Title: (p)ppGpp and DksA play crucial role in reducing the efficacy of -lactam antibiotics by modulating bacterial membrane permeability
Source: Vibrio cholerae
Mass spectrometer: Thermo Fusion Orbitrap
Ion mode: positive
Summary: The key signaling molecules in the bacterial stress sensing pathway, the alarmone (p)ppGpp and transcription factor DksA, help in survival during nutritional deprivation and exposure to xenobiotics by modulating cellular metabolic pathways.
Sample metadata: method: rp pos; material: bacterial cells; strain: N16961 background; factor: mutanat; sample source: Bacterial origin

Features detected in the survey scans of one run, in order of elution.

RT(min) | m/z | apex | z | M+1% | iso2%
0.13 | 206.067 | 2.5e3 | - | - | -
0.22 | 301.059 | 3.7e3 | - | - | -
0.22 | 222.113 | 2.9e3 | - | - | -
0.28 | 148.976 | 3.1e4 | - | - | -
0.28 | 594.158 | 4.2e3 | - | - | -
0.28 | 86.060 | 4.0e3 | - | - | -
0.28 | 194.147 | 3.7e3 | - | - | -
0.28 | 144.110 | 3.1e3 | - | - | -
0.31 | 265.180 | 2.9e3 | - | - | -
0.31 | 189.164 | 2.8e3 | - | - | -
0.31 | 115.050 | 2.8e3 | - | - | -
0.31 | 257.211 | 2.5e3 | - | - | -
0.34 | 165.091 | 3.9e4 | - | - | -
0.34 | 278.183 | 5.1e3 | - | - | -
0.37 | 122.089 | 2.6e3 | - | - | -
0.40 | 134.987 | 9.5e3 | - | - | -
0.40 | 101.003 | 4.2e3 | - | - | -
0.40 | 81.045 | 3.5e3 | - | - | -
0.40 | 285.242 | 2.8e3 | - | - | -
0.43 | 84.081 | 4.1e3 | - | - | -
0.43 | 161.117 | 3.3e3 | - | - | -
0.46 | 223.160 | 4.6e3 | - | - | -
0.52 | 359.211 | 4.7e3 | - | - | -
0.55 | 149.011 | 3.7e4 | - | - | -
0.55 | 162.991 | 2.9e4 | - | - | -
0.55 | 125.986 | 2.3e4 | - | - | -
0.55 | 115.123 | 2.3e4 | - | - | -
0.60 | 301.141 | 3.8e4 | - | - | -
0.60 | 441.298 | 3.2e4 | - | - | -
0.60 | 225.183 | 2.3e4 | - | - | -
0.60 | 237.183 | 1.4e4 | - | - | -
0.60 | 183.100 | 1.3e4 | - | - | -
0.63 | 302.255 | 3.1e4 | - | - | -
0.63 | 185.115 | 2.6e4 | - | - | -
0.63 | 231.218 | 2.3e4 | - | - | -
0.66 | 222.889 | 3.6e4 | - | - | -
0.72 | 118.086 | 2.9e4 | - | - | -
0.72 | 120.966 | 1.7e4 | - | - | -
0.75 | 710.135 | 3.8e4 | - | - | -
0.75 | 589.045 | 1.4e4 | - | - | -
0.75 | 119.085 | 1.0e4 | - | - | -
0.78 | 75.044 | 4.0e4 | - | - | -
0.78 | 93.055 | 3.1e4 | - | - | -
0.78 | 356.069 | 9.4e3 | - | - | -
0.78 | 113.023 | 8.5e3 | - | - | -
0.78 | 141.091 | 8.4e3 | - | - | -
0.81 | 226.155 | 3.7e4 | - | - | -
0.81 | 97.029 | 3.7e4 | - | - | -
0.81 | 405.010 | 1.8e4 | - | - | -
0.81 | 276.119 | 1.5e4 | - | - | -
0.81 | 187.000 | 1.1e4 | - | - | -
0.84 | 291.119 | 4.2e4 | - | - | -
0.84 | 85.029 | 3.9e4 | - | - | -
0.84 | 367.082 | 3.6e4 | - | - | -
0.84 | 219.098 | 2.9e4 | - | - | -
0.84 | 485.064 | 1.7e4 | - | - | -
0.84 | 851.264 | 1.6e4 | - | - | -
0.84 | 99.044 | 1.1e4 | - | - | -
0.87 | 483.020 | 1.4e4 | - | - | -
0.87 | 192.033 | 1.4e4 | - | - | -
0.90 | 450.019 | 3.4e4 | - | - | -
0.90 | 217.032 | 1.5e4 | - | - | -
0.90 | 472.001 | 9.1e3 | - | - | -
0.90 | 161.094 | 8.5e3 | - | - | -
0.90 | 604.043 | 7.5e3 | - | - | -
0.90 | 466.014 | 6.6e3 | - | - | -
0.93 | 178.993 | 3.5e4 | - | - | -
0.93 | 200.975 | 1.1e4 | - | - | -
0.93 | 217.107 | 5.9e3 | - | - | -
0.93 | 421.322 | 5.7e3 | - | - | -
0.93 | 223.160 | 4.8e3 | - | - | -
0.93 | 259.227 | 4.4e3 | - | - | -
0.93 | 163.148 | 3.4e3 | - | - | -
0.96 | 237.079 | 1.3e4 | - | - | -
0.96 | 167.091 | 1.2e4 | - | - | -
0.96 | 218.981 | 1.1e4 | - | - | -
0.96 | 375.102 | 5.1e3 | - | - | -
0.96 | 171.102 | 4.8e3 | - | - | -
0.96 | 181.071 | 4.0e3 | - | - | -
0.99 | 369.007 | 1.1e4 | - | - | -
0.99 | 205.047 | 5.6e3 | - | - | -
0.99 | 313.274 | 5.0e3 | - | - | -
1.02 | 219.098 | 2.5e4 | - | - | -
1.02 | 190.993 | 1.5e4 | - | - | -
1.02 | 320.014 | 1.5e4 | - | - | -
1.02 | 181.122 | 4.6e3 | - | - | -
1.02 | 477.146 | 4.3e3 | - | - | -
1.02 | 307.191 | 3.5e3 | - | - | -
1.05 | 277.103 | 4.1e4 | 1 | 15 | -
1.05 | 233.157 | 3.7e4 | 1 | 20 | -
1.05 | 79.013 | 3.3e4 | - | - | -
1.05 | 245.113 | 3.3e4 | - | - | -
1.05 | 256.960 | 2.9e4 | - | - | -
1.05 | 217.014 | 2.2e4 | - | - | -
1.05 | 78.835 | 1.6e4 | - | - | -
1.05 | 192.105 | 1.5e4 | - | - | -
1.05 | 79.208 | 1.4e4 | - | - | -
1.05 | 79.015 | 1.4e4 | - | - | -
1.05 | 181.013 | 1.4e4 | - | - | -
1.05 | 319.002 | 1.3e4 | - | - | -
1.05 | 295.230 | 1.3e4 | - | - | -
1.05 | 158.035 | 1.3e4 | - | - | -
1.05 | 484.202 | 1.3e4 | - | - | -
1.05 | 273.004 | 1.1e4 | - | - | -
1.05 | 79.062 | 1.0e4 | - | - | -
1.05 | 294.992 | 7.8e3 | - | - | -
1.05 | 335.992 | 7.8e3 | - | - | -
1.05 | 102.003 | 7.1e3 | - | - | -
1.05 | 336.195 | 6.5e3 | - | - | -
1.05 | 237.185 | 5.6e3 | - | - | -
1.05 | 247.227 | 4.9e3 | - | - | -
1.05 | 313.199 | 4.1e3 | - | - | -
1.08 | 225.010 | 2.8e4 | - | - | -
1.08 | 260.197 | 2.5e4 | - | - | -
1.08 | 178.946 | 2.1e4 | - | - | -
1.08 | 180.984 | 1.8e4 | - | - | -
1.08 | 194.990 | 1.7e4 | - | - | -
1.08 | 301.958 | 1.7e4 | - | - | -
1.08 | 165.007 | 1.5e4 | - | - | -
1.08 | 209.964 | 1.3e4 | - | - | -
1.08 | 95.016 | 1.3e4 | - | - | -
1.08 | 217.126 | 1.0e4 | - | - | -
1.08 | 139.054 | 8.6e3 | - | - | -
1.08 | 484.117 | 8.1e3 | - | - | -
1.08 | 223.944 | 7.7e3 | - | - | -
1.08 | 231.141 | 6.1e3 | - | - | -
1.08 | 146.996 | 5.9e3 | - | - | -
1.08 | 171.027 | 5.8e3 | - | - | -
1.08 | 116.977 | 5.7e3 | - | - | -
1.08 | 156.146 | 5.2e3 | - | - | -
1.08 | 196.957 | 4.1e3 | - | - | -
1.11 | 392.034 | 1.1e4 | - | - | -
1.11 | 79.064 | 1.0e4 | - | - | -
1.11 | 166.995 | 9.8e3 | - | - | -
1.11 | 129.102 | 9.5e3 | - | - | -
1.11 | 393.018 | 8.2e3 | - | - | -
1.11 | 350.156 | 6.4e3 | - | - | -
1.11 | 100.112 | 5.3e3 | - | - | -
1.11 | 123.044 | 5.3e3 | - | - | -
1.11 | 179.143 | 5.3e3 | - | - | -
1.11 | 263.160 | 4.2e3 | - | - | -
1.11 | 100.039 | 3.7e3 | - | - | -
1.14 | 371.036 | 4.1e4 | 1 | 12 | -
1.14 | 137.046 | 3.2e4 | - | - | -
1.14 | 244.093 | 2.8e4 | - | - | -
1.14 | 392.337 | 1.6e4 | - | - | -
1.14 | 317.212 | 8.6e3 | - | - | -
1.14 | 195.123 | 6.7e3 | - | - | -
1.14 | 390.137 | 6.5e3 | - | - | -
1.14 | 468.029 | 4.5e3 | - | - | -
1.17 | 325.088 | 4.0e4 | - | - | -
1.17 | 386.047 | 3.3e4 | - | - | -
1.17 | 148.097 | 3.1e4 | - | - | -
1.17 | 696.118 | 1.6e4 | - | - | -
1.17 | 499.120 | 1.1e4 | - | - | -
1.17 | 259.092 | 1.1e4 | - | - | -
1.17 | 189.087 | 1.1e4 | - | - | -
1.17 | 712.112 | 9.0e3 | - | - | -
1.17 | 175.108 | 6.9e3 | - | - | -
1.17 | 266.087 | 6.1e3 | - | - | -
1.19 | 396.113 | 4.1e4 | - | - | -
1.19 | 373.106 | 3.2e4 | - | - | -
1.19 | 211.069 | 2.4e4 | - | - | -
1.19 | 190.013 | 2.3e4 | - | - | -
1.19 | 217.130 | 1.8e4 | - | - | -
1.19 | 221.059 | 1.4e4 | - | - | -
1.19 | 711.128 | 1.0e4 | - | - | -
1.19 | 375.224 | 9.3e3 | - | - | -
1.19 | 183.102 | 8.1e3 | - | - | -
1.19 | 320.145 | 6.8e3 | - | - | -
1.19 | 206.102 | 6.5e3 | - | - | -
1.19 | 374.103 | 6.4e3 | - | - | -
1.19 | 267.059 | 5.7e3 | - | - | -
1.19 | 153.034 | 5.3e3 | - | - | -
1.19 | 143.959 | 3.3e3 | - | - | -
1.19 | 245.077 | 3.3e3 | - | - | -
1.22 | 205.071 | 1.9e4 | - | - | -
1.22 | 240.108 | 1.5e4 | - | - | -
1.22 | 192.159 | 1.3e4 | - | - | -
1.22 | 504.062 | 1.2e4 | - | - | -
1.22 | 412.042 | 1.2e4 | - | - | -
1.22 | 187.060 | 1.0e4 | - | - | -
1.22 | 303.149 | 7.9e3 | - | - | -
1.22 | 240.171 | 7.6e3 | - | - | -
1.22 | 219.134 | 6.3e3 | - | - | -
1.22 | 164.985 | 5.7e3 | - | - | -
1.22 | 322.993 | 4.8e3 | - | - | -
1.22 | 80.948 | 3.8e3 | - | - | -
1.25 | 261.037 | 2.2e4 | - | - | -
1.25 | 382.172 | 1.9e4 | - | - | -
1.25 | 695.134 | 1.4e4 | - | - | -
1.25 | 158.045 | 1.2e4 | - | - | -
1.25 | 271.090 | 9.6e3 | - | - | -
1.25 | 91.039 | 7.8e3 | - | - | -
1.25 | 172.977 | 6.4e3 | - | - | -
1.25 | 718.100 | 6.3e3 | - | - | -
1.25 | 341.003 | 5.6e3 | - | - | -
1.25 | 281.248 | 5.3e3 | - | - | -
1.25 | 717.115 | 5.2e3 | - | - | -
1.25 | 404.127 | 5.0e3 | - | - | -
